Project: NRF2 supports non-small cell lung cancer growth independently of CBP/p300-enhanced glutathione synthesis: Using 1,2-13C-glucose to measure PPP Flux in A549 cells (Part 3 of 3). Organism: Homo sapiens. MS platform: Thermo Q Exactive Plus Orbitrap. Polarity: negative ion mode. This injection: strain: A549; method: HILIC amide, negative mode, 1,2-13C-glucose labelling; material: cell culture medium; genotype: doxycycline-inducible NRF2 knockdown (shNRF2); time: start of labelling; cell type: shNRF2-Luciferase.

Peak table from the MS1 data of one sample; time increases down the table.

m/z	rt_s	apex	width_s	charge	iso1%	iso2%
280.945	54	1.8e5	3	-	-	-
213.963	54	1.7e5	3	-	-	-
521.083	54	1.4e5	4	1	46	-
77.258	54	1.2e5	2	-	-	-
431.140	54	9.9e4	3	-	-	-
248.948	54	9.2e4	3	-	-	-
655.159	54	9.1e4	2	-	-	-
593.122	54	8.8e4	2	-	-	-
155.873	54	7.9e4	4	-	-	-
336.074	54	7.2e4	2	-	-	-
543.442	54	6.9e4	2	-	-	-
120.056	54	6.9e4	6	-	-	-
345.316	54	6.8e4	1	-	-	-
327.164	54	6.2e4	2	-	-	-
192.883	55	3.6e5	4	-	-	-
605.479	55	1.2e5	3	-	-	-
445.085	55	1.1e5	2	-	-	-
136.973	55	8.2e4	3	-	-	-
715.573	55	7.5e4	3	-	-	-
166.040	55	5.9e5	4	-	-	-
146.907	55	3.5e5	4	-	-	-
376.286	55	3.2e5	2	-	-	-
349.251	55	2.8e5	3	1	22	-
248.956	55	2.8e5	49	-	-	-
595.542	55	2.4e5	2	1	41	-
678.297	55	2.2e5	2	-	-	-
171.831	55	1.7e5	7	-	-	-
682.300	55	1.6e5	3	-	-	-
200.999	55	1.4e5	4	-	-	-
516.406	55	1.4e5	3	-	-	-
447.135	55	1.1e5	3	-	-	-
417.337	55	1.1e5	2	-	-	-
209.004	55	1.1e5	5	-	-	-
699.290	55	1.1e5	3	-	-	-
341.270	55	1.1e5	4	-	-	-
423.312	55	1.1e5	3	-	-	-
259.936	55	1.0e5	3	-	-	-
534.425	55	1.0e5	2	-	-	-
128.009	55	9.7e4	4	-	-	-
595.102	55	9.3e4	3	-	-	-
375.291	55	9.3e4	3	-	-	-
556.949	55	9.1e4	2	-	-	-
381.374	55	8.7e4	3	-	-	-
199.849	55	8.6e4	4	-	-	-
562.874	55	8.0e4	6	-	-	-
180.041	55	8.0e4	9	-	-	-
253.144	55	7.8e4	4	-	-	-
494.957	55	7.4e4	2	-	-	-
461.117	55	7.1e4	2	-	-	-
225.062	55	9.6e5	3	-	-	-
248.846	55	5.6e5	8	-	-	-
359.296	55	5.4e5	3	1	25	-
149.009	55	4.4e5	4	-	-	-
154.993	55	3.0e5	24	-	-	-
257.939	55	2.9e5	3	-	-	-
169.833	55	2.7e5	10	-	-	-
489.395	55	1.9e5	3	1	52	-
511.277	55	1.7e5	3	-	-	-
176.997	55	1.1e5	6	-	-	-
598.517	55	1.0e5	4	-	-	-
92.994	55	1.0e5	4	-	-	-
226.061	55	9.4e4	3	-	-	-
623.573	55	9.4e4	3	-	-	-
480.378	55	8.2e4	3	-	-	-
496.955	55	8.1e4	2	-	-	-
387.097	55	6.6e4	2	-	-	-
527.236	55	4.4e5	2	1	35	-
235.064	55	3.3e5	4	-	-	-
167.836	55	2.7e5	9	-	-	-
225.080	55	2.1e5	6	-	-	-
325.311	55	2.0e5	3	-	-	-
513.220	55	1.8e5	3	1	46	-
61.019	55	1.7e5	2	-	-	-
390.813	55	1.7e5	3	-	-	-
144.991	55	1.4e5	4	-	-	-
655.422	55	1.3e5	2	-	-	-
339.327	56	7.7e5	3	1	31	-
698.288	56	2.3e5	4	-	-	-
352.858	56	2.1e5	2	-	-	-
388.816	56	2.0e5	3	-	-	-
253.075	56	1.8e5	6	-	-	-
367.358	56	1.7e5	3	-	-	-
309.280	56	1.5e5	4	-	-	-
327.233	56	1.2e5	3	-	-	-
286.951	56	1.1e5	2	-	-	-
337.311	56	1.1e5	3	-	-	-
360.193	56	9.8e4	3	-	-	-
433.066	56	8.4e4	2	-	-	-
321.220	56	7.7e4	2	-	-	-
311.296	56	1.1e6	3	-	-	-
388.156	56	8.9e5	3	1	28	-
351.185	56	5.0e5	3	-	-	-
343.170	56	4.2e5	3	1	39	-
123.055	56	2.8e5	64	-	-	-
386.819	56	2.2e5	2	-	-	-
354.855	56	2.0e5	2	-	-	-
197.963	56	1.6e5	2	-	-	-
467.214	56	1.5e5	4	-	-	-
363.185	56	1.5e5	5	-	-	-
173.117	56	1.5e5	5	-	-	-
74.989	56	1.4e5	4	-	-	-
425.306	56	1.3e5	3	-	-	-
384.822	56	1.2e5	2	-	-	-
353.343	56	1.1e5	3	-	-	-
337.275	56	9.9e4	2	-	-	-
356.852	56	9.8e4	2	-	-	-
430.871	56	9.7e4	2	-	-	-
381.029	56	8.5e4	2	-	-	-
426.877	56	6.7e4	2	-	-	-
105.988	56	6.4e4	2	-	-	-
233.154	56	7.0e5	3	1	15	-
239.129	56	5.8e5	3	1	17	-
264.161	56	2.2e5	2	-	-	-
275.165	56	1.4e5	4	-	-	-
266.078	56	1.1e5	5	-	-	-
93.000	56	2.2e5	5	-	-	-
195.138	56	2.0e5	3	-	-	-
86.023	56	1.5e5	8	-	-	-
158.126	56	1.3e5	6	-	-	-
209.118	56	1.0e5	7	-	-	-
61.032	56	7.4e4	12	-	-	-
242.176	57	1.2e6	3	1	17	-
126.904	57	9.6e5	2	-	-	-
297.280	57	4.4e5	3	1	26	-
312.299	57	2.7e5	3	-	-	-
421.299	57	1.9e5	4	-	-	-
92.020	57	1.5e5	5	-	-	-
439.265	57	1.3e5	3	-	-	-
431.033	57	9.4e4	4	-	-	-
323.296	57	7.8e4	4	-	-	-
315.075	57	1.1e6	4	1	14	-
365.267	57	7.0e5	4	-	-	-
329.270	57	6.4e5	3	-	-	-
277.166	57	3.8e5	2	-	-	-
369.301	57	3.1e5	3	-	-	-
381.195	57	2.7e5	3	-	-	-
337.187	57	2.4e5	2	-	-	-
403.289	57	2.2e5	3	-	-	-
567.536	57	1.9e5	2	-	-	-
399.323	57	1.8e5	3	-	-	-
295.155	57	1.4e5	4	-	-	-
286.990	57	1.1e5	3	-	-	-
348.869	57	8.9e4	3	-	-	-
187.047	57	7.4e4	3	-	-	-
125.899	57	7.3e4	2	-	-	-
157.122	57	1.1e6	5	-	-	-
68.994	57	7.4e5	3	-	-	-
447.064	57	5.6e5	4	1	40	-
166.014	57	3.9e5	7	-	-	-
389.077	57	3.0e5	3	-	-	-
303.233	57	3.0e5	4	-	-	-
70.816	57	2.7e5	3	-	-	-
259.813	57	2.5e5	4	-	-	-
326.270	57	2.3e5	3	-	-	-
390.240	57	2.2e5	3	-	-	-
295.264	57	1.4e5	4	-	-	-
212.129	57	1.2e5	2	-	-	-
201.113	57	1.2e5	3	-	-	-
221.154	57	1.2e5	4	-	-	-
561.486	57	1.2e5	2	-	-	-
353.306	57	6.7e4	1	-	-	-
337.236	58	9.0e5	3	1	30	-
299.026	58	7.8e5	4	-	-	-
658.517	58	6.6e5	2	1	52	-
186.113	58	5.2e5	3	-	-	-
417.322	58	4.2e5	3	-	-	-
417.251	58	4.2e5	2	1	19	-
140.985	58	4.0e5	73	-	-	-
261.813	58	3.2e5	3	-	-	-
343.286	58	2.5e5	4	-	-	-
412.219	58	2.1e5	3	-	-	-
60.019	58	2.1e5	2	-	-	-
60.031	58	1.6e5	8	-	-	-
357.014	58	1.6e5	5	-	-	-
214.050	58	1.1e5	2	-	-	-
451.151	58	8.9e4	2	-	-	-
194.988	58	8.6e4	2	-	-	-
137.985	58	7.8e4	7	-	-	-
488.238	58	8.4e5	3	1	30	-
279.233	58	4.8e5	3	1	24	-
539.504	58	3.9e5	2	1	38	-
492.181	58	2.8e5	3	1	45	-
242.056	58	2.5e5	2	-	-	-
375.024	58	2.5e5	2	-	-	-
359.048	58	2.4e5	2	-	-	-
225.149	58	2.2e5	3	-	-	-
366.271	58	2.2e5	3	-	-	-
155.070	58	2.1e5	10	-	-	-
207.139	58	1.8e5	3	-	-	-
523.331	58	1.6e5	1	-	-	-
300.044	58	1.5e5	3	-	-	-
381.241	58	1.4e5	4	-	-	-
538.411	58	1.4e5	2	-	-	-
263.165	58	1.3e5	2	-	-	-
167.019	58	1.2e5	4	-	-	-
301.051	58	1.1e5	3	-	-	-
235.170	58	9.5e4	3	-	-	-
630.485	58	7.9e5	2	1	48	-
117.018	58	5.0e5	6	-	-	-
410.222	58	4.9e5	3	-	-	-
